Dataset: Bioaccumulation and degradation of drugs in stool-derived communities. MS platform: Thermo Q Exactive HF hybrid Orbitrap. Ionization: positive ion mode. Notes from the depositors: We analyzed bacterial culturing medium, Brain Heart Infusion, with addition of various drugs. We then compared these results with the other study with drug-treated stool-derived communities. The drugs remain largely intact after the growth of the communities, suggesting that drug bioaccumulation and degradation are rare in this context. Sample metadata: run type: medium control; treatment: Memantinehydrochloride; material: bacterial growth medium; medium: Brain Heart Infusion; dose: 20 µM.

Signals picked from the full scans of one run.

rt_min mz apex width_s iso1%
2.92 112.051 1.3e6 2 -
2.92 561.251 1.2e6 2 -
2.92 408.209 1.2e6 2 -
2.92 344.200 8.3e5 2 -
2.92 306.130 8.0e5 4 -
2.92 556.298 7.8e5 2 54
2.92 555.205 7.7e5 2 -
2.92 378.151 7.2e5 2 -
2.92 411.161 6.9e5 2 -
2.92 283.152 6.4e5 2 -
2.92 264.119 6.3e5 2 -
2.92 265.195 5.9e5 4 -
2.92 324.184 5.2e5 2 -
2.92 546.288 5.0e5 2 -
2.92 353.211 4.8e5 2 -
2.92 132.066 4.0e5 2 -
2.92 317.146 3.9e5 5 -
2.92 886.415 3.7e5 2 -
2.92 171.113 3.7e5 2 -
2.92 414.127 3.5e5 2 -
2.92 276.119 4.5e6 2 12
2.92 253.130 4.0e6 2 11
2.92 143.105 3.8e6 2 -
2.92 303.203 3.3e6 4 13
2.92 262.103 2.6e6 2 -
2.92 136.590 2.6e6 2 -
2.92 285.203 2.4e6 2 -
2.92 161.128 2.0e6 2 -
2.92 646.323 1.7e6 2 -
2.92 238.092 1.5e6 2 -
2.92 231.098 1.4e6 4 -
2.92 309.129 1.3e6 2 -
2.92 381.711 1.1e6 2 -
2.92 292.103 1.1e6 2 -
2.92 249.145 1.0e6 2 -
2.92 253.085 9.5e5 2 -
2.92 313.175 8.2e5 2 -
2.92 432.244 7.4e5 8 -
2.92 435.173 7.1e5 2 -
2.92 347.156 6.3e5 7 -
2.92 389.167 5.7e5 3 -
2.92 172.108 4.6e5 2 -
2.92 762.415 3.5e5 2 -
2.92 666.662 3.5e5 2 105
2.93 364.065 3.5e6 2 -
2.93 476.199 3.2e6 2 18
2.93 234.108 3.1e6 4 -
2.93 375.224 2.9e6 8 -
2.93 361.220 1.1e6 3 -
2.93 83.061 1.1e6 3 -
2.93 361.208 9.0e5 4 -
2.93 404.250 8.6e5 4 -
2.93 436.240 7.9e5 2 -
2.93 95.061 7.9e5 2 -
2.93 152.057 6.9e5 2 -
2.93 440.239 5.7e5 2 -
2.93 334.180 5.6e5 2 -
2.93 277.656 5.2e5 2 -
2.93 481.161 5.1e5 2 -
2.93 395.204 4.3e5 3 -
2.94 272.172 4.1e6 3 -
2.94 157.074 3.1e6 2 -
2.94 446.261 2.9e6 2 21
2.94 589.310 1.1e6 2 71
2.94 695.673 9.0e5 2 103
2.94 251.192 7.2e5 2 -
2.94 445.277 4.0e5 3 -
2.94 333.213 4.7e6 2 17
2.94 675.283 1.7e6 2 -
2.94 260.172 1.5e6 2 -
2.94 252.134 1.4e6 2 -
2.94 221.077 1.3e6 2 -
2.94 400.231 1.2e6 3 -
2.94 261.119 1.1e6 2 -
2.94 414.246 1.0e6 2 -
2.94 427.230 8.4e5 2 -
2.94 290.207 7.6e5 3 -
2.94 408.234 6.4e5 6 -
2.94 342.177 5.2e5 3 -
2.94 533.294 5.2e5 2 -
2.94 438.736 4.5e5 4 -
2.94 517.298 3.7e5 3 -
2.95 158.092 3.8e6 2 -
2.95 457.277 2.7e6 2 19
2.95 257.197 2.0e6 2 -
2.95 336.140 1.6e6 2 -
2.95 675.330 1.3e6 2 -
2.95 70.066 1.3e6 2 -
2.95 175.770 1.2e6 1 -
2.95 174.472 1.2e6 1 -
2.95 322.708 1.1e6 3 57
2.95 112.087 1.0e6 4 -
2.95 574.806 8.6e5 2 -
2.95 181.157 8.5e5 2 -
2.95 258.187 8.3e5 4 -
2.95 275.179 6.8e5 3 -
2.95 114.103 6.2e5 2 -
2.95 517.274 5.6e5 4 -
2.95 265.239 5.3e5 5 -
2.95 388.231 5.0e5 6 -
2.96 315.203 1.3e6 4 -
2.96 582.302 1.2e6 2 -
2.96 174.135 1.1e6 2 -
2.96 315.713 9.2e5 3 -
2.96 734.872 9.1e5 2 -
2.96 241.129 7.2e5 3 -
2.96 146.614 6.7e5 2 -
2.96 272.190 5.5e5 2 -
2.96 292.114 4.4e5 3 -
2.96 293.218 2.6e6 2 -
2.96 138.137 2.6e6 2 -
2.96 372.224 2.3e6 2 -
2.96 577.246 1.8e6 2 26
2.96 669.353 1.3e6 2 68
2.96 301.187 1.1e6 2 -
2.96 112.076 1.1e6 2 -
2.96 92.131 9.0e5 2 -
2.96 146.129 5.3e5 2 -
2.96 113.071 4.9e5 4 -
2.96 371.663 4.2e5 2 -
2.96 329.194 4.0e5 5 -
2.97 430.241 3.8e6 2 22
2.97 490.215 2.6e6 2 25
2.97 263.087 2.4e6 3 -
2.97 317.193 2.1e6 2 -
2.97 360.224 1.5e6 4 -
2.97 101.108 1.4e6 2 -
2.97 131.083 1.1e6 2 -
2.97 191.066 9.0e5 2 -
2.97 102.092 6.9e5 4 -
2.97 609.299 6.9e5 2 -
2.97 220.093 6.4e5 2 -
2.97 431.261 6.2e5 4 -
2.97 490.249 6.1e5 3 -
2.97 98.060 3.4e5 6 -
2.98 257.234 3.9e6 2 -
2.98 396.237 3.0e6 2 46
2.98 213.098 3.0e6 4 -
2.98 247.658 2.8e6 4 -
2.98 494.309 2.5e6 3 -
2.98 70.066 1.5e6 2 -
2.98 533.275 1.4e6 2 -
2.98 313.187 1.0e6 2 -
2.98 120.607 9.1e5 2 -
2.98 402.234 7.6e5 2 -
2.98 213.135 7.5e5 3 -
2.98 61.538 5.2e5 2 -
2.98 108.056 4.0e5 3 -
2.98 467.291 3.6e5 2 -
2.98 289.187 2.7e6 3 -
2.98 391.201 2.4e6 2 -
2.98 285.119 1.7e6 3 -
2.98 657.329 1.4e6 3 -
2.98 257.179 1.2e6 2 -
2.98 347.204 1.1e6 3 -
2.98 219.147 7.4e5 2 -
2.98 411.217 6.7e5 2 -
2.98 477.751 6.3e5 3 58
2.98 475.288 5.4e5 5 -
2.98 127.087 5.2e5 4 -
2.98 425.262 4.9e5 2 -
2.98 99.092 4.8e5 3 -
2.98 443.261 4.1e5 2 -
2.98 633.344 4.0e5 4 -
2.98 389.215 3.7e5 2 -
2.99 321.140 3.3e6 2 -
2.99 257.124 2.2e6 4 -
2.99 391.146 2.0e6 2 -
2.99 262.103 1.7e6 3 -
2.99 260.053 1.2e6 2 -
2.99 447.257 1.1e6 2 -
2.99 558.325 8.6e5 3 -
2.99 493.178 6.8e5 2 -
2.99 261.661 5.8e5 4 -
2.99 64.033 5.4e5 3 -
3.00 347.193 3.6e6 2 12
3.00 319.198 2.5e6 2 -
3.00 375.199 1.8e6 2 -
3.00 318.130 1.8e6 2 -
3.00 219.134 1.5e6 2 -
3.00 222.656 1.4e6 5 -
3.00 522.764 1.2e6 2 83
3.00 416.225 1.1e6 2 -
3.00 314.146 9.8e5 2 -
3.00 695.342 8.6e5 2 57
3.00 534.252 7.6e5 2 -
3.00 267.156 7.4e5 2 -
3.00 225.645 6.7e5 2 -
3.00 249.072 6.7e5 2 -
3.00 461.272 5.6e5 1 -
3.00 340.198 4.9e5 3 -
3.00 318.177 4.0e5 2 -
3.00 367.868 3.8e5 2 -
3.00 258.174 3.8e5 2 -
3.00 208.653 3.1e6 3 31
3.00 266.179 2.8e6 2 24
3.00 251.167 2.3e6 3 21
3.00 319.161 2.0e6 2 16
3.00 333.188 2.0e6 2 11
3.00 294.148 1.6e6 2 -
3.00 388.292 1.6e6 4 22
3.00 473.272 1.2e6 3 -
3.00 221.077 1.2e6 2 -
3.00 416.298 1.1e6 4 20
3.00 489.267 9.9e5 2 -
3.00 662.317 9.6e5 2 116
3.00 244.172 9.1e5 4 -
3.00 230.168 8.6e5 2 -
3.00 578.796 8.4e5 2 69
3.00 226.082 6.1e5 2 -
3.00 233.125 6.1e5 4 -
3.00 80.050 5.7e5 5 -
3.00 377.214 5.4e5 2 -
3.00 376.146 5.4e5 2 -
3.00 462.256 5.2e5 5 -
3.00 429.246 5.1e5 2 -
3.00 406.157 4.6e5 2 -
3.00 406.219 4.4e5 4 -
3.00 349.136 3.8e5 2 -
3.00 457.775 3.8e5 2 -
3.01 270.120 3.0e6 2 -
3.01 338.513 1.7e6 3 58
3.01 194.650 1.6e6 4 28
3.01 163.108 1.1e6 2 -
3.01 523.753 1.1e6 2 54
3.01 409.735 8.7e5 3 30
3.01 374.215 7.4e5 3 -
3.01 349.207 7.1e5 2 -
3.01 287.244 6.6e5 3 -
3.01 322.154 5.6e5 2 -
3.01 459.329 5.2e5 2 -
3.01 445.313 4.3e5 4 -
3.01 342.141 3.9e5 3 -
3.01 448.240 3.8e5 3 -
3.01 323.200 3.8e5 3 -
3.01 349.718 3.7e5 2 -
3.01 301.205 3.5e5 2 -
3.01 211.642 3.4e5 2 -
3.02 377.130 3.8e6 2 14
3.02 649.819 1.8e6 3 70
3.02 361.183 1.6e6 3 -
3.02 467.741 1.3e6 3 56
3.02 346.209 1.1e6 4 -
3.02 277.151 1.1e6 3 -
3.02 377.203 9.5e5 3 -
3.02 237.176 9.0e5 2 -
3.02 244.124 7.7e5 2 -
3.02 654.357 7.6e5 2 -
3.02 263.161 7.4e5 4 -
3.02 473.345 6.8e5 3 -
3.02 279.677 6.2e5 3 -
3.02 414.217 5.7e5 4 82
3.02 405.210 5.5e5 2 -
3.02 525.315 5.0e5 3 -
3.02 434.237 4.6e5 2 -
3.02 287.673 4.2e5 2 -
3.02 256.645 4.2e5 3 -
3.02 349.217 4.1e5 2 -
3.02 459.256 3.7e5 2 -
3.03 387.713 2.2e6 3 47
3.03 205.118 1.4e6 3 -
3.03 551.231 1.2e6 2 23
3.03 271.104 1.1e6 3 -
3.03 215.648 9.1e5 3 -
3.03 526.773 8.1e5 2 56
3.03 618.310 5.7e5 3 -
3.03 418.205 5.5e5 4 -
3.03 287.177 5.1e5 3 -
3.03 363.199 4.8e5 2 -
3.03 408.209 4.6e5 5 -
3.03 315.688 4.0e5 3 -
3.03 803.378 4.0e5 2 -
3.03 411.246 3.7e5 2 -
3.03 369.735 3.5e5 2 -
3.03 591.294 4.1e6 2 52
3.03 397.256 4.0e6 2 23
3.03 290.146 3.3e6 2 -
3.03 199.132 1.6e6 3 20
3.03 404.227 1.4e6 2 29
3.03 325.148 1.3e6 3 42
3.03 376.219 1.1e6 4 -
3.03 332.193 8.8e5 3 -
3.03 360.199 7.0e5 4 -
3.03 273.174 6.6e5 4 -
3.03 383.240 6.4e5 4 -
3.03 489.115 5.5e5 2 -
3.03 307.205 5.0e5 2 -
3.03 238.155 4.3e5 3 -
3.03 321.208 4.0e5 3 -
3.03 419.213 3.9e5 4 -
3.03 294.689 3.4e5 3 -
3.04 404.214 3.8e6 2 17
3.04 289.162 3.5e6 3 12
3.04 201.645 1.5e6 3 18
3.04 374.276 1.4e6 3 23
3.04 335.193 1.3e6 3 22
3.04 295.150 1.2e6 3 -
3.04 187.642 1.1e6 3 14
3.04 213.207 9.4e5 4 -
3.04 237.163 9.3e5 5 27
3.04 252.163 9.2e5 3 -
3.04 432.220 7.3e5 3 30
3.04 402.283 7.0e5 3 -
3.04 252.169 6.0e5 4 -
3.04 272.682 5.8e5 3 -
3.04 319.173 4.9e5 3 -
3.04 258.679 4.6e5 5 -
3.04 298.685 4.4e5 3 -
3.04 366.213 4.3e5 3 -
3.04 718.867 4.1e5 2 -
3.04 294.677 4.0e5 3 -
3.05 517.335 2.9e6 2 28
3.05 518.265 2.2e6 2 62
3.05 362.204 2.1e6 3 -
3.05 146.165 1.9e6 3 -
3.05 266.166 1.6e6 3 23
3.05 363.187 1.4e6 3 -
3.05 380.203 1.1e6 3 24
3.05 391.182 7.2e5 2 -
3.05 391.194 6.7e5 3 -
3.05 623.216 6.0e5 3 27
3.05 476.711 4.4e5 3 -
3.05 309.695 4.2e5 2 -
3.05 337.695 3.9e5 2 -
3.05 433.241 3.6e5 2 -
3.05 244.159 3.4e5 3 -
3.05 390.199 1.5e6 3 -
3.05 173.134 8.8e5 2 -
3.05 410.214 5.1e5 3 -
3.05 518.247 4.8e5 2 -
3.05 551.195 4.6e5 3 -
3.05 250.159 3.5e5 2 -
3.06 349.172 2.0e6 2 15
3.06 259.627 1.6e6 3 22
3.06 238.166 7.6e5 3 21
3.06 300.198 7.2e5 2 24
3.06 377.167 6.7e5 2 -
3.06 401.895 5.2e5 3 -
3.06 265.674 4.5e5 4 -
3.06 401.263 4.3e5 3 50
3.06 515.263 4.3e5 3 47
3.06 631.368 4.2e5 2 -
3.06 236.156 3.5e5 2 -
3.06 308.158 3.4e5 2 -
3.07 491.788 2.0e6 3 48
3.07 328.194 8.6e5 2 39
3.07 420.715 7.2e5 3 48
3.07 200.637 6.3e5 3 -
3.07 587.310 5.7e5 2 -
3.07 156.593 4.8e5 3 -
3.07 229.148 3.7e5 3 -
3.07 243.151 3.3e5 3 -
3.07 142.590 8.3e5 3 -
3.07 484.781 4.2e5 3 56
3.07 373.178 3.8e5 3 -
3.08 151.035 1.2e6 4 11
3.08 380.217 7.5e5 3 44
3.08 201.632 5.0e5 3 -
3.08 478.264 3.3e5 2 -
3.09 187.629 7.3e5 3 -
3.09 173.626 4.4e5 3 -
3.09 261.037 4.1e5 2 -
3.10 166.114 1.4e6 3 13
3.10 152.111 9.8e5 3 -
3.10 352.118 9.4e5 2 -
3.10 346.245 6.3e5 3 17
3.10 477.773 4.9e5 3 -
3.10 202.635 4.3e5 3 -
3.10 216.632 3.9e5 3 -
3.10 143.597 3.8e5 3 -
3.10 374.251 3.4e5 4 -
3.10 312.178 5.7e5 5 -
3.10 376.256 3.5e5 3 -
3.11 275.208 3.6e6 3 12
3.11 303.214 2.5e6 3 12
3.11 412.231 5.3e5 3 -
3.11 230.143 3.5e5 3 -
3.12 266.658 1.3e6 3 25
3.12 532.309 4.9e5 3 30
3.12 362.240 3.5e5 3 -
3.12 332.230 3.4e5 3 -
3.12 357.694 7.7e5 4 45
3.13 90.055 2.9e6 3 -
3.13 118.065 1.6e6 2 -
3.14 380.235 6.4e5 3 38
3.15 284.484 4.1e5 4 46
3.15 426.223 1.7e6 3 43
3.15 322.175 5.9e5 5 35
3.16 308.218 3.9e5 11 -
3.17 390.704 2.0e6 4 41
3.17 260.805 4.9e5 3 37
3.20 90.055 3.5e6 4 -
3.26 203.223 4.6e5 11 -
3.27 72.081 2.1e6 5 -
3.27 104.071 1.3e6 6 -
3.27 167.013 7.9e5 13 -
3.29 125.986 1.0e6 13 -
3.29 113.964 4.0e5 31 -
3.29 144.066 3.9e5 29 -
3.30 129.139 4.6e5 14 -
